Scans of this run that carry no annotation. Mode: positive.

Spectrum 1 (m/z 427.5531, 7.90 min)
strong (>30%): 226.9510 252.8783 255.8582 265.9531 359.0284 424.7940 425.2813 425.3667
medium (5-30%): 154.0169 154.0366 196.0417 288.9162 311.7119 327.3863 336.0841 359.1264 412.3413 426.0047

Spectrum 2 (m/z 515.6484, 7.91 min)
strong (>30%): 163.8974 206.9260 226.9483 267.1778 309.9754 310.9886 312.9814 315.0300 332.9470 362.9185 380.9533 381.3029 398.2651 441.3568 448.0959 473.7075 495.3830 513.3557

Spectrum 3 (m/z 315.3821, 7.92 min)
strong (>30%): 135.0042 135.1125 162.1014 205.1096 217.1152 250.0857 266.1770 270.0771 273.8639
medium (5-30%): 236.9400

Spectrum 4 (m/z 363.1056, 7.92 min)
strong (>30%): 158.9677 189.1605 222.8582 226.9552 277.2097 322.1938 360.3643 361.3433
medium (5-30%): 186.0345 263.1245 343.3014 361.1109 361.1504 361.2223 361.2676
weak (<5%): 148.9865

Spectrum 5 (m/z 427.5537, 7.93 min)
strong (>30%): 79.8844 148.9841 195.8523 206.2282 219.1341 220.9405 226.9471 239.2305 259.0733 288.9331 293.2480 329.2142 350.0031 378.0809 392.2284 409.2682 425.1673 425.2752

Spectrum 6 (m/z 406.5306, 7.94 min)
strong (>30%): 135.0062 151.0996 233.7593 250.1707 271.9770 321.2087 330.8770 339.1516 360.3228 389.1960
medium (5-30%): 187.9637 365.7366 402.7609

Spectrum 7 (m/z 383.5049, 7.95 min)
strong (>30%): 336.1387 341.1751 381.2940
medium (5-30%): 130.9905 154.9987 229.0525 231.2047 241.0867 271.1048 284.6938 285.1539 285.9407 295.1899 338.3421 339.3494 343.2165 379.9247 381.1552

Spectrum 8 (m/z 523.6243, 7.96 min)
strong (>30%): 141.0535 162.9079 213.2042 246.9582 267.1192 318.1704 324.8063 385.2412 429.0203 441.3358 453.0671 456.1430 476.2312 497.8439 509.3374 521.3425 521.3719 521.7572

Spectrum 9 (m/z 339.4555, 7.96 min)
strong (>30%): 115.0813 132.9862 187.0482 208.0696 215.0181 242.1848 270.9836 283.1716 293.8786 299.1517 301.0787 301.2030 321.3157 337.1573 337.2340

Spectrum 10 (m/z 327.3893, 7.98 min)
strong (>30%): 127.0220 132.9838 134.9991 247.2490 248.2450 261.1334 266.1606 266.2500 285.2882 317.1666

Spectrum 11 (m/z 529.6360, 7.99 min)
strong (>30%): 226.2573 287.9630 327.2313 348.2406 378.9788 438.0144 439.8737 451.3701 460.3170 463.2075 468.3780 484.1318 497.2312 520.9573 526.3029 527.3080 527.3730 527.4310

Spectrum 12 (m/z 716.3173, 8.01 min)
strong (>30%): 134.9990 265.2521 308.8932 381.2361 415.1900 470.0153 489.3244 505.3701 650.3402 682.2390 698.0883 700.5615 713.4064 713.4214 713.4564 713.9327 713.9974 714.4517

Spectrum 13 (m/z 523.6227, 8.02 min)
strong (>30%): 150.9770 259.1368 334.7932 381.2920 398.2761 401.1483 420.2775 484.2186 486.4191 492.6575 516.7413 521.3570
medium (5-30%): 374.9180 382.2935 443.0923 480.2990 518.0584 521.3926

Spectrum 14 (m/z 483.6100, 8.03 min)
strong (>30%): 155.1793 171.0969 225.1031 232.1249 270.9830 364.2836 370.3241 396.1663 409.3599 418.2322 443.2557 452.3042 460.2822 480.8355 481.2602 481.3306 481.4640 481.8003

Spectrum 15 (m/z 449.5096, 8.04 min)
strong (>30%): 381.2970 382.2961
medium (5-30%): 133.0840 134.9273 209.0462 274.8619 276.9110 301.1057 315.0010 323.2296 349.2880 383.3147 389.1990 403.2753 446.2897 447.1056 447.2976 447.3447

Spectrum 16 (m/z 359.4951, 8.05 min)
strong (>30%): 267.2641 285.2728 341.3004
medium (5-30%): 95.0867 109.1029 123.1157 143.0689 174.1030 184.7904 194.1346 226.9528 231.0347 241.2870 249.2487 250.2707 264.8728 268.2735 342.3017

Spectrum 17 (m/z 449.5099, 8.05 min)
strong (>30%): 381.2956
medium (5-30%): 207.0600 226.9427 240.2002 249.1073 311.8375 365.3856 366.1315 380.3350 382.3008 382.3322 383.3094 403.2791 404.2747 417.2234 431.3510 447.1811 447.3272

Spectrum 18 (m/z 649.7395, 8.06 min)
strong (>30%): 158.9622 200.9526 288.9830 291.1281 294.9312 312.3003 364.2796 419.1318 447.9135 472.7928 513.9404 563.3032 590.8339 613.7946 617.3591 647.3937 647.4398 647.4813

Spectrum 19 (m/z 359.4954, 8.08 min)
strong (>30%): 267.2688 285.2783 341.3027 342.3095
medium (5-30%): 124.1166 137.1297 158.9649 178.7866 226.9520 249.2552 268.2763 339.3452 341.3364 342.3871 357.3407
weak (<5%): 184.8853 194.1875 244.8517

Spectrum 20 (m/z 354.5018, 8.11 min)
strong (>30%): 129.0755 197.1297 295.2804 301.2513 313.2868 331.3026 332.3005
medium (5-30%): 116.1511 153.1267 161.0946 164.8745 180.9645 184.8423 226.9553 313.3099 314.2993 315.2359 352.2851

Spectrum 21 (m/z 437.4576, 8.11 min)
strong (>30%): 146.0910 171.1154 202.7766 252.7549 304.9789 310.0384 315.1112 349.1772 373.2139 382.2982 389.9578 397.2372 416.8588 419.3325 434.3245 434.7019 435.3452
medium (5-30%): 412.1857

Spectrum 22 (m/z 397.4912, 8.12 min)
strong (>30%): 187.0888 207.2264 213.1720 229.0282 260.9661 261.3198 270.9833 297.2341 301.8523 311.2129 314.2002 315.1533 354.2856 357.3107 372.7293 381.3258 395.2117

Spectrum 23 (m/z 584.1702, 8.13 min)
strong (>30%): 139.1104 226.9491 242.9226 270.9735 311.2846 315.0031 379.9399 447.8932 450.9768 451.2093 502.9310 515.9054 547.3429 564.4097 581.3956 582.2713 582.4202 582.6171

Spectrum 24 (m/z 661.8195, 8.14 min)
strong (>30%): 135.0870 162.9053 184.8800 205.0496 226.9487 237.0317 291.2441 317.0743 344.0683 363.9348 390.9759 421.9359 449.9338 455.3823 597.1248 629.6274 659.3951 659.4573

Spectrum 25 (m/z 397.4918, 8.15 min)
strong (>30%): 169.0161 226.9521 260.9436 270.9703 297.2822 315.1816 319.2962 324.8347 345.0877 349.1918 371.1943 377.3071 379.3080 380.2814 380.4017 395.2120 395.2643

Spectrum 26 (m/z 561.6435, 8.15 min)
strong (>30%): 155.9712 184.9179 270.9697 291.9747 406.9444 408.2701 423.9328 464.2529 491.3694 492.9541 493.3386 529.7961 559.3018 559.3677 559.4016 559.8525 559.9137 560.0927

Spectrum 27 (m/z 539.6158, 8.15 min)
strong (>30%): 132.9815 135.0006 297.9310 306.1508 337.2009 362.9357 399.2501 404.9158 405.1481 406.9484 450.9938 472.9148 490.9416 494.8734 498.5986 536.3196 537.2463 537.3687

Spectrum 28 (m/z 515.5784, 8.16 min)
strong (>30%): 135.0002 175.9539 237.1819 237.2493 264.9316 270.9735 308.9495 309.9821 343.1794 371.1675 381.2850 395.3181 479.9508 481.8053 499.3409 512.3547 513.2921 513.3552

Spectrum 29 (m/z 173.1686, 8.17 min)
strong (>30%): 145.0873 153.0502 155.9612 158.0806 158.1006 160.1110

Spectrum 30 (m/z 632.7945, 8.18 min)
strong (>30%): 206.0051 226.9491 270.9832 311.8801 315.0084 330.9598 346.8160 380.8518 430.9214 473.2565 522.9481 540.8865 551.4844 594.6861 612.0516 612.3792 612.7090 617.4291

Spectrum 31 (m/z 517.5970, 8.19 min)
strong (>30%): 128.9530 133.9881 158.9596 175.0336 177.1247 198.9521 226.9456 270.9729 316.2309 355.3081 381.1191 381.2961 381.9625 442.7569 448.9415 515.3061 515.3553 515.4028

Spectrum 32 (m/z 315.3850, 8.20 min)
strong (>30%): 201.8534 227.2035 247.0138 269.8702 271.0516

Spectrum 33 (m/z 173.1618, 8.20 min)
strong (>30%): 120.0995 131.8706 140.9751 149.0297 171.0629
medium (5-30%): 126.9723

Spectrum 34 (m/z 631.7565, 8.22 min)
strong (>30%): 134.9988 158.9672 185.8820 215.1692 244.9666 315.0185 360.9112 364.8989 474.8978 529.9370 585.1788 600.3614 610.0291 612.4101 628.2738 628.3985 629.3016 630.1255

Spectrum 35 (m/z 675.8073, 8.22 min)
strong (>30%): 128.9554 144.0607 271.9762 339.2459 421.2160 431.9086 475.9478 505.3472 515.8820 536.8901 540.8810 540.9152 631.4749 636.8063 654.0848 655.6735 664.3536 673.4301

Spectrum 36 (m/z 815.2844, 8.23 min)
strong (>30%): 124.0788 226.9457 269.9586 270.9828 294.9294 295.9143 519.0278 530.7802 539.9097 542.9702 641.9182 678.9078 679.2531 724.7397 744.8582 761.2666 761.8376 776.5002

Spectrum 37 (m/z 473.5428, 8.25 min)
strong (>30%): 97.8631 121.1003 135.0058 173.1330 221.1323 268.9592 270.9760 282.9802 361.1118 404.9353 406.9478 434.1038 468.9114 470.3560 471.1849 471.2772 471.3318 471.3626

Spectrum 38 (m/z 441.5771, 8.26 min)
strong (>30%): 123.1189 125.0850 208.8047 226.9430 306.8961 318.0067 344.1086 354.0158 368.3969 371.8192 381.2984 382.1614 383.6566 402.1894 410.0286 439.2350 439.2809 439.3336

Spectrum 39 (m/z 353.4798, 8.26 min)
strong (>30%): 89.0725 127.0959 132.0926 145.1016 167.8874 257.2250 281.2591 288.2261 295.2763 307.2797 313.2918 321.2010 321.3116 321.9075 331.2985 332.3060 338.3416 351.2507

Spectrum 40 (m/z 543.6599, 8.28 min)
strong (>30%): 265.1679 270.9865 336.2404 336.9267 338.9715 342.0742 350.1924 413.1127 429.3288 432.8777 474.9460 515.1777 522.8068 524.3229 524.6876 525.0117 541.2614 541.8347

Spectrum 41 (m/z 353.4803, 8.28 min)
strong (>30%): 84.0434 101.0400 131.0974 135.0026 187.0589 238.9194 240.8888 245.2287 296.2795 300.1607 313.2889 314.2908 315.2769 321.2012 331.3014 333.2975 351.2125
medium (5-30%): 239.1071

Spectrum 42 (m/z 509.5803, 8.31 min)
strong (>30%): 135.0061 306.8965 315.0016 319.7980 372.2534 372.9025 374.8801 382.3604 395.3194 409.3405 439.7028 443.3697 463.9329 502.3247 507.2065 507.3309 507.4013 507.8116

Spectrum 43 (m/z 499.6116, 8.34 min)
strong (>30%): 121.1401 158.9601 187.0401 194.9345 226.9502 227.9577 362.9223 401.1532 430.9142 459.3488 479.9818 480.9719 497.3363 497.4090 497.4712
medium (5-30%): 287.0792 497.2360 497.9950

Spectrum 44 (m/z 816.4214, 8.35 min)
strong (>30%): 158.9625 227.2099 243.9469 269.8613 270.9792 339.9619 406.9614 471.9249 477.1785 492.9149 543.9598 677.9852 704.8301 749.5272 774.8677 801.9362 813.0072 814.8810

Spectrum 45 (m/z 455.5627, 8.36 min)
strong (>30%): 221.9322 239.2579 255.7752 313.3050 315.2522 352.0271 379.9089 387.2431 388.2540 409.1228 415.2795 419.3117 422.6882 438.3433
medium (5-30%): 236.0402 276.0313 394.2087 441.4399

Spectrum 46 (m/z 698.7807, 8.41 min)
strong (>30%): 664.4340 664.9334
medium (5-30%): 330.2397 362.9026 413.2542 486.0726 494.3816 498.9100 566.8984 582.0067 627.9202 665.4338 665.5095 665.9377 666.4497 675.9284 678.8856 695.4626

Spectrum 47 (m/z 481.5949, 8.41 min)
strong (>30%): 167.1019 241.2562 311.1740 335.2631 341.1877 350.8815 412.3203 468.2137 479.3358
medium (5-30%): 280.1522 335.8937 446.9332

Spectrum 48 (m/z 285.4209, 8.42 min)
strong (>30%): 103.0761 121.1026 135.1261 143.1047 173.1618 187.1703 238.9162 247.2393
medium (5-30%): 187.2008

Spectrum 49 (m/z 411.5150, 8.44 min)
strong (>30%): 105.0694 217.1059 223.2054 239.2360 274.0542 277.9185 341.2905 371.2896 382.7604 382.9785 409.2833

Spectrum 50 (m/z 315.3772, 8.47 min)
strong (>30%): 157.8254 213.0295 257.1771 272.1241 273.9094 276.8714 313.1965

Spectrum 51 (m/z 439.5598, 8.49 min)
strong (>30%): 158.9599 221.1324 244.0459 246.8891 316.1005 324.9242 437.2236
medium (5-30%): 343.7323 409.3440 410.4841 421.2206 437.3063

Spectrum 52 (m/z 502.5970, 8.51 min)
strong (>30%): 202.9917 230.9139 249.0981 361.1233 439.2391 457.6777 458.9599 483.4047 499.3885 500.3977 500.7478
medium (5-30%): 123.1166 217.0972 279.2006 434.8588 437.7225 438.2472 456.8735

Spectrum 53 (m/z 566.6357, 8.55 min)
strong (>30%): 532.3555 532.8603 533.3495
medium (5-30%): 156.0680 158.9591 294.9398 331.2311 362.9329 366.8593 430.8555 430.9096 468.8425 510.3428 532.1338 534.8701 542.6506 563.3507 563.3837

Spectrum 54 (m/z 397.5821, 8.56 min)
strong (>30%): 107.0160 119.0833 125.1406 135.0036 149.9446 231.0832 261.2584 267.2260 278.0048 304.9227 367.4197 394.9751 395.2520 395.3716
medium (5-30%): 229.9413 264.9313 289.2843 297.8207

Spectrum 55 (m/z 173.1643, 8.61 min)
strong (>30%): 129.9812 135.0731 143.0668 146.1006 159.0980 160.1060

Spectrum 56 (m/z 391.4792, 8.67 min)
strong (>30%): 149.0221
medium (5-30%): 113.1311 121.0325 126.0907 136.8293 167.0296 168.0318 216.9272 255.2629 261.1492 279.1541 280.1556 323.8812 330.9308 389.0944 389.1372 389.1758 389.2592

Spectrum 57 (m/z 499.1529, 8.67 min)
strong (>30%): 226.9499
medium (5-30%): 90.9926 158.9589 271.0945 284.1263 294.9400 295.9387 303.3336 362.9203 388.8499 403.3994 408.9455 458.9301 466.3128 482.1981 485.7175 496.3215 497.3549

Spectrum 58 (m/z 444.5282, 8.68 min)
strong (>30%): 145.0968 182.8993 191.1219 226.9460 227.0479 229.0280 281.0589 306.8857 308.8793 309.9853 312.0311 407.3536 425.2158 425.3840 441.3435 442.2385 442.2678 442.3683

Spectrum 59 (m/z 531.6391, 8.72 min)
strong (>30%): 128.9510 226.9476 249.1139 266.9985 270.9733 287.0180 325.1717 335.2596 383.2708 465.2263 508.8248 513.2601 529.3018 529.3630 529.4522 529.8298
medium (5-30%): 343.2528 529.4064

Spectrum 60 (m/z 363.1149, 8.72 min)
strong (>30%): 158.9601 226.9515 292.9715 294.9502 361.1415
medium (5-30%): 223.7499 228.9558 361.1082
weak (<5%): 135.9114

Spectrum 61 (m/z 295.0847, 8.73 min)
strong (>30%): 158.9609 226.9510 293.2416
medium (5-30%): 100.0762 142.1196 160.1322 160.8318 161.1379 187.0560 210.0833 224.7451 227.9535 238.0589 276.2890 277.2159 293.1793

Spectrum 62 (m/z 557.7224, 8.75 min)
strong (>30%): 118.9703 226.9466 265.9624 311.1707 317.1805 352.8889 362.9234 372.8968 374.9028 393.2610 407.1007 434.1538 469.1574 481.8880 482.1676 554.3385 554.8633 555.3865

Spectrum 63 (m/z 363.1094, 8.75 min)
strong (>30%): 158.0180 158.9624 226.9540 291.1591 361.1511 361.1914
medium (5-30%): 134.9967 361.0515 361.0969 361.2179

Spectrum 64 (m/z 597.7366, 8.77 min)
strong (>30%): 120.0428 142.8429 150.8303 223.8627 226.9485 227.1496 256.9535 273.1457 285.2775 294.3214 326.9714 362.9212 446.6678 451.3784 475.9347 576.0307 595.3757 595.8405

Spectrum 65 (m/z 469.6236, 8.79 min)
strong (>30%): 129.9840 197.1205 226.9574 265.9587 277.8881 318.8722 336.9221 402.9070 404.9305 427.2852 428.3182 436.3071 458.1577
medium (5-30%): 427.4456

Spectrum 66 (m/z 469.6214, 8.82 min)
strong (>30%): 217.1088 250.2487 262.2820 264.9279 264.9797 265.0834 265.9597 288.8173 361.1419 373.7744 381.1465 397.3750 429.5181 433.8508 457.3496 466.8195 467.2925 467.3348

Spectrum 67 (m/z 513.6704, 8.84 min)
strong (>30%): 138.9743 156.9867 157.0790 243.9341 307.1822 350.9265 362.7892 379.9103 381.2845 400.3918 430.9137 449.4147 462.1458 489.0871 492.2297 493.3843 511.3678 511.4632

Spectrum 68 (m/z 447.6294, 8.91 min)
strong (>30%): 117.0857 155.0656 175.9540 198.2324 218.1601 226.9481 227.9485 233.1754 242.9264 243.9405 255.2681 255.2987 309.9927 313.3047 381.2923 381.3392 403.2840 445.2696

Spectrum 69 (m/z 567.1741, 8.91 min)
strong (>30%): 158.9617 226.9501 430.9153 498.9017
medium (5-30%): 223.0928 225.1841 228.9543 250.8728 315.1570 362.9209 431.9149 501.3039 502.8777 523.2716 564.8545 565.2568 565.3586 565.4363

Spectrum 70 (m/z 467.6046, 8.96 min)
strong (>30%): 184.8853 205.9509 226.9462 250.9830 256.2623 264.9305 265.9592 266.0009 270.3253 427.3029 433.6607 435.2907 435.6686 441.2768 465.0935 465.1235 465.3260 465.8318

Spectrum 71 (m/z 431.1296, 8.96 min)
strong (>30%): 226.9496 429.3185
medium (5-30%): 133.0847 158.9620 215.0879 227.9646 252.8748 282.8466 294.9299 311.2795 317.1026 343.2198 362.9214 363.9422 389.1758 397.2447 429.2095 429.2548

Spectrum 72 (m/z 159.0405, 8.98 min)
strong (>30%): 90.9758 93.8583 145.0757 146.0811 147.1007
medium (5-30%): 147.9442

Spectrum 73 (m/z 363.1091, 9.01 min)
strong (>30%): 226.9492
medium (5-30%): 140.1288 147.0476 158.9603 201.8627 227.9549 231.0718 294.9612 296.8952 305.1530 306.1479 321.1662 348.4046 353.8595 361.1016 361.1360 361.1622 361.2377

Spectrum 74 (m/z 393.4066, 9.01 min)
strong (>30%): 95.8699 96.8798 97.9461 140.0675 146.0936 256.9577 267.2789 285.0468 294.9510 298.9662 331.2792 391.1497 391.2048

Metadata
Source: Homo sapiens
MS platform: maXis
Method: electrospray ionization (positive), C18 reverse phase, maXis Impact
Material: skin swab
Extract: ethanol-water (1:1)
Clinical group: healthy
Project: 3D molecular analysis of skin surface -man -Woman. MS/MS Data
